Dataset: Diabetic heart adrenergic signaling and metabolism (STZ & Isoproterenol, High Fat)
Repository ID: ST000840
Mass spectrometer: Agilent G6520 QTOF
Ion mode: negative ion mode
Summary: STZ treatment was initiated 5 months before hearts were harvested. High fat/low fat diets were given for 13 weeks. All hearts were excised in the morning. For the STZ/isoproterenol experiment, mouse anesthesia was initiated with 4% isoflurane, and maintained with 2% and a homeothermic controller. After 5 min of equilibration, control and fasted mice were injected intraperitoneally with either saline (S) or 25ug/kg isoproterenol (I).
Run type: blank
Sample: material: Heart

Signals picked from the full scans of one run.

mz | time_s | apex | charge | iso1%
127.039 | 122 | 9.7e2 | - | -
317.078 | 122 | 9.2e2 | - | -
647.312 | 122 | 8.7e2 | - | -
256.851 | 122 | 8.5e2 | - | -
569.110 | 122 | 8.4e2 | - | -
702.585 | 122 | 8.4e2 | - | -
97.066 | 122 | 8.0e2 | - | -
109.066 | 122 | 7.3e2 | - | -
363.187 | 122 | 7.3e2 | - | -
125.096 | 122 | 6.5e2 | - | -
583.299 | 123 | 1.3e3 | - | -
87.009 | 123 | 1.3e3 | - | -
477.260 | 123 | 1.3e3 | - | -
569.281 | 123 | 1.3e3 | - | -
473.381 | 123 | 1.2e3 | - | -
419.030 | 123 | 1.2e3 | - | -
355.170 | 123 | 1.2e3 | - | -
198.060 | 123 | 1.2e3 | - | -
589.294 | 123 | 1.1e3 | - | -
253.218 | 123 | 1.1e3 | - | -
153.091 | 123 | 1.1e3 | - | -
698.553 | 123 | 1.0e3 | - | -
269.245 | 123 | 1.0e3 | - | -
421.081 | 123 | 1.0e3 | - | -
353.159 | 123 | 9.3e2 | - | -
422.280 | 123 | 9.2e2 | - | -
1122.018 | 123 | 8.4e2 | - | -
575.105 | 124 | 8.9e2 | - | -
179.058 | 124 | 8.6e2 | - | -
379.193 | 124 | 7.2e2 | - | -
221.051 | 125 | 1.3e3 | - | -
648.627 | 125 | 1.3e3 | - | -
600.261 | 125 | 1.1e3 | - | -
92.928 | 126 | 1.2e3 | - | -
473.228 | 126 | 1.2e3 | - | -
455.313 | 126 | 9.2e2 | - | -
280.239 | 127 | 1.3e3 | - | -
437.176 | 127 | 1.3e3 | - | -
499.091 | 127 | 1.1e3 | - | -
724.563 | 128 | 1.3e3 | - | -
706.628 | 128 | 1.3e3 | - | -
726.572 | 128 | 1.1e3 | 1 | 75
869.674 | 128 | 9.0e2 | - | -
653.311 | 128 | 7.9e2 | - | -
715.590 | 129 | 1.3e3 | - | -
603.287 | 129 | 1.3e3 | - | -
869.161 | 129 | 1.2e3 | - | -
779.580 | 129 | 1.2e3 | - | -
647.617 | 129 | 1.1e3 | - | -
523.256 | 129 | 9.2e2 | - | -
547.259 | 129 | 9.0e2 | - | -
645.535 | 130 | 1.3e3 | - | -
1091.244 | 130 | 1.3e3 | 1 | 75
495.229 | 130 | 1.2e3 | - | -
779.119 | 130 | 1.2e3 | 1 | 72
825.608 | 130 | 1.2e3 | - | -
407.193 | 130 | 1.1e3 | - | -
1009.740 | 130 | 9.9e2 | - | -
858.619 | 130 | 9.2e2 | - | -
829.576 | 130 | 8.8e2 | - | -
719.571 | 130 | 8.4e2 | - | -
818.611 | 130 | 8.3e2 | - | -
410.275 | 131 | 1.3e3 | - | -
706.609 | 131 | 1.2e3 | - | -
381.143 | 131 | 1.2e3 | - | -
691.560 | 131 | 9.2e2 | - | -
728.581 | 131 | 8.9e2 | - | -
1165.260 | 131 | 8.8e2 | 1 | 98
697.591 | 132 | 1.3e3 | - | -
827.584 | 132 | 1.3e3 | - | -
633.508 | 132 | 1.2e3 | - | -
852.648 | 132 | 1.2e3 | - | -
391.195 | 132 | 1.1e3 | - | -
943.193 | 132 | 1.1e3 | - | -
831.590 | 132 | 1.0e3 | - | -
725.567 | 132 | 8.3e2 | - | -
461.204 | 133 | 1.0e3 | - | -
945.183 | 133 | 1.0e3 | - | -
1090.247 | 133 | 9.5e2 | - | -
353.142 | 133 | 8.8e2 | - | -
747.551 | 133 | 7.7e2 | - | -
705.587 | 134 | 1.0e3 | - | -
389.165 | 134 | 9.5e2 | - | -
679.320 | 134 | 6.9e2 | - | -
761.572 | 135 | 1.2e3 | 1 | 57
695.549 | 135 | 1.1e3 | - | -
401.162 | 135 | 8.9e2 | - | -
692.588 | 135 | 8.0e2 | - | -
495.236 | 135 | 7.9e2 | - | -
120.038 | 136 | 1.3e3 | - | -
737.340 | 136 | 1.3e3 | 1 | 59
699.605 | 136 | 1.3e3 | - | -
749.585 | 136 | 1.2e3 | 1 | 67
877.945 | 136 | 9.5e2 | - | -
717.578 | 136 | 8.7e2 | - | -
863.945 | 136 | 8.4e2 | - | -
417.177 | 136 | 7.1e2 | - | -
504.229 | 136 | 6.6e2 | - | -
789.599 | 136 | 6.1e2 | - | -
357.139 | 137 | 1.3e3 | - | -
455.195 | 137 | 1.0e3 | - | -
691.570 | 137 | 8.5e2 | - | -
614.560 | 137 | 8.3e2 | - | -
364.360 | 138 | 1.2e3 | - | -
481.219 | 138 | 1.0e3 | - | -
670.814 | 138 | 8.7e2 | - | -
291.182 | 138 | 8.7e2 | - | -
1017.968 | 138 | 8.4e2 | - | -
745.930 | 138 | 8.2e2 | - | -
599.491 | 138 | 7.6e2 | - | -
1021.986 | 138 | 6.1e2 | - | -
741.600 | 139 | 1.1e3 | - | -
736.561 | 139 | 9.5e2 | - | -
747.373 | 139 | 8.0e2 | - | -
1161.992 | 139 | 8.0e2 | - | -
859.927 | 139 | 7.3e2 | - | -
999.924 | 139 | 6.3e2 | - | -
691.977 | 140 | 1.3e3 | - | -
465.326 | 140 | 6.3e2 | - | -
938.992 | 141 | 1.3e3 | - | -
613.901 | 141 | 1.2e3 | - | -
889.961 | 141 | 8.0e2 | - | -
615.900 | 141 | 6.5e2 | - | -
547.247 | 142 | 1.2e3 | - | -
824.983 | 142 | 8.4e2 | - | -
477.222 | 142 | 7.9e2 | - | -
419.184 | 142 | 6.7e2 | - | -
619.289 | 143 | 1.3e3 | - | -
621.297 | 143 | 1.3e3 | - | -
603.275 | 143 | 1.2e3 | - | -
677.320 | 143 | 1.2e3 | - | -
401.156 | 143 | 1.1e3 | - | -
657.326 | 143 | 1.1e3 | - | -
491.215 | 143 | 1.0e3 | - | -
707.337 | 143 | 1.0e3 | - | -
669.325 | 143 | 9.9e2 | - | -
781.372 | 143 | 9.8e2 | - | -
647.293 | 143 | 9.6e2 | - | -
553.260 | 143 | 9.2e2 | - | -
629.307 | 143 | 9.1e2 | - | -
749.371 | 143 | 8.3e2 | - | -
423.191 | 143 | 7.8e2 | - | -
641.331 | 143 | 6.6e2 | - | -
865.442 | 143 | 6.3e2 | - | -
689.336 | 144 | 1.3e3 | - | -
723.330 | 144 | 1.3e3 | - | -
693.318 | 144 | 1.2e3 | - | -
597.308 | 144 | 1.2e3 | - | -
675.338 | 144 | 1.2e3 | - | -
721.333 | 144 | 1.1e3 | - | -
783.475 | 144 | 1.1e3 | - | -
732.981 | 144 | 1.1e3 | - | -
615.314 | 144 | 1.1e3 | - | -
728.560 | 144 | 1.1e3 | - | -
695.319 | 144 | 1.0e3 | - | -
661.326 | 144 | 8.9e2 | - | -
697.321 | 144 | 8.7e2 | - | -
493.228 | 144 | 8.2e2 | - | -
282.252 | 145 | 1.3e3 | - | -
653.302 | 145 | 1.3e3 | - | -
671.346 | 145 | 9.7e2 | - | -
643.314 | 145 | 9.4e2 | - | -
537.258 | 145 | 8.1e2 | - | -
694.632 | 145 | 7.1e2 | - | -
693.972 | 145 | 6.1e2 | - | -
227.202 | 146 | 7.7e2 | - | -
257.923 | 146 | 7.6e2 | - | -
146.029 | 147 | 1.2e3 | - | -
329.031 | 147 | 5.7e2 | - | -
581.957 | 148 | 1.3e3 | - | -
530.296 | 148 | 1.2e3 | - | -
327.229 | 149 | 6.1e2 | - | -
338.334 | 150 | 8.3e2 | - | -
730.958 | 151 | 8.6e2 | - | -
330.980 | 151 | 8.3e2 | - | -
817.637 | 151 | 5.6e2 | - | -
316.875 | 151 | 5.4e2 | - | -
844.948 | 152 | 1.0e3 | - | -
894.940 | 152 | 8.6e2 | - | -
330.975 | 152 | 6.3e2 | - | -
944.938 | 153 | 1.0e3 | - | -
869.671 | 153 | 9.7e2 | - | -
744.955 | 153 | 7.5e2 | - | -
603.964 | 153 | 5.6e2 | - | -
724.559 | 154 | 8.2e2 | 1 | 60
580.964 | 154 | 6.8e2 | - | -
773.494 | 154 | 5.9e2 | - | -
711.937 | 155 | 7.7e2 | - | -
130.993 | 155 | 7.6e2 | - | -
112.051 | 155 | 7.5e2 | - | -
380.973 | 156 | 9.3e2 | - | -
195.811 | 156 | 7.9e2 | - | -
726.573 | 156 | 6.7e2 | - | -
530.966 | 156 | 5.7e2 | - | -
289.061 | 157 | 8.4e2 | - | -
1159.982 | 157 | 7.1e2 | - | -
873.676 | 157 | 6.1e2 | - | -
98.952 | 157 | 5.4e2 | - | -
871.677 | 158 | 1.1e3 | - | -
723.482 | 158 | 6.0e2 | - | -
